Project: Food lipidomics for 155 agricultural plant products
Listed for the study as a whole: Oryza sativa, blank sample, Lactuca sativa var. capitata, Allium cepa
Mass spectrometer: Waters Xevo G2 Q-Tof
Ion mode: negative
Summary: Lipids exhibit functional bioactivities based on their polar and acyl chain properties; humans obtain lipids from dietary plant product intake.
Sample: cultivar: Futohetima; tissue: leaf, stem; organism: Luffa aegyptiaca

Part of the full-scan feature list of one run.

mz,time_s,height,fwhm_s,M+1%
180.8403,20,9.0e2,7,-
176.8433,21,1.4e3,15,-
579.2783,21,8.0e2,8,-
841.4637,23,9.5e2,6,-
269.0457,23,1.4e3,10,-
134.8665,24,8.0e2,2,-
134.8632,25,8.8e2,2,-
180.9211,25,9.9e2,3,-
461.1085,27,9.9e2,4,-
825.4660,27,9.2e2,9,-
219.8460,33,1.5e3,22,-
197.8063,41,1.1e3,3,-
176.8435,41,9.6e2,9,-
180.8391,45,8.4e2,8,-
176.8436,46,9.0e2,8,-
178.8432,55,1.4e3,1,-
195.8102,55,8.6e2,6,-
178.8407,57,1.3e3,5,-
180.8400,59,8.4e2,7,-
219.8463,62,1.4e3,18,-
197.8087,64,8.7e2,2,-
219.8442,66,1.2e3,5,-
178.8425,68,1.5e3,22,-
221.8443,72,8.7e2,19,-
293.2136,73,1.1e3,6,26
180.8405,74,8.7e2,6,-
721.3660,76,9.9e2,4,-
197.8080,77,1.1e3,9,-
176.8443,78,1.0e3,16,-
255.8213,78,8.3e2,2,-
221.8439,84,1.0e3,13,-
178.8424,85,1.3e3,23,-
176.8458,90,9.7e2,8,-
221.8439,90,8.1e2,5,-
549.2849,92,1.7e3,4,25
576.3039,92,1.6e3,5,38
513.3084,92,1.5e3,5,-
559.3147,92,8.2e3,5,30
197.8112,97,8.1e2,2,-
221.8422,98,8.5e2,5,-
219.8467,101,1.3e3,19,-
476.2812,101,8.0e2,3,-
666.0591,102,8.7e2,3,-
219.8468,103,1.5e3,15,-
178.8434,108,1.3e3,3,-
221.8445,108,8.5e2,14,-
486.2843,110,3.6e3,5,21
485.2837,110,1.3e4,4,30
769.4401,111,1.9e3,4,-
178.8405,111,1.6e3,3,-
759.4135,111,8.9e2,5,-
723.4307,113,1.4e3,6,-
785.4327,113,1.7e3,4,74
776.4060,114,1.1e3,3,-
767.4250,114,1.8e3,4,38
721.4205,115,1.9e3,4,-
802.4245,115,1.7e3,4,-
775.4100,115,1.2e3,3,-
739.4316,115,1.8e3,3,-
176.8440,115,1.2e3,31,-
178.8444,116,1.4e3,3,-
999.5550,117,1.0e3,3,-
452.2813,117,2.1e3,4,-
197.8084,118,1.2e3,25,-
178.8427,119,1.7e3,22,-
784.4160,119,8.7e2,4,-
158.9766,119,1.2e3,9,-
109.0405,119,8.5e2,11,-
324.7155,120,9.1e2,1,-
176.8469,125,8.6e2,4,-
915.4905,125,1.1e3,2,48
195.8111,126,9.6e2,5,-
915.5018,126,8.4e2,3,-
655.2075,126,1.0e3,4,-
805.5074,130,1.2e3,2,-
493.2955,130,2.9e3,4,-
821.5063,130,2.1e3,4,42
837.5051,131,2.8e3,3,-
819.4871,131,1.1e3,3,50
900.4994,131,9.2e2,4,-
610.3746,131,9.4e3,5,29
550.3538,131,1.1e3,4,30
673.2553,131,1.1e3,4,55
494.2999,132,8.4e2,4,-
219.8486,136,1.1e3,2,-
219.8467,137,1.2e3,5,-
221.8445,137,8.4e2,15,-
180.8419,139,8.3e2,5,-
753.4457,142,5.9e3,3,49
770.4385,142,2.8e3,3,46
743.4199,142,1.4e3,3,-
195.8120,142,1.1e3,7,-
176.8443,143,1.1e3,27,-
219.8443,143,1.2e3,3,-
755.4398,143,1.1e3,3,-
277.2178,144,1.4e4,3,20
782.4428,144,1.5e3,4,37
377.1474,144,1.0e3,3,-
378.1496,144,1.0e3,3,-
765.4459,145,2.6e3,4,50
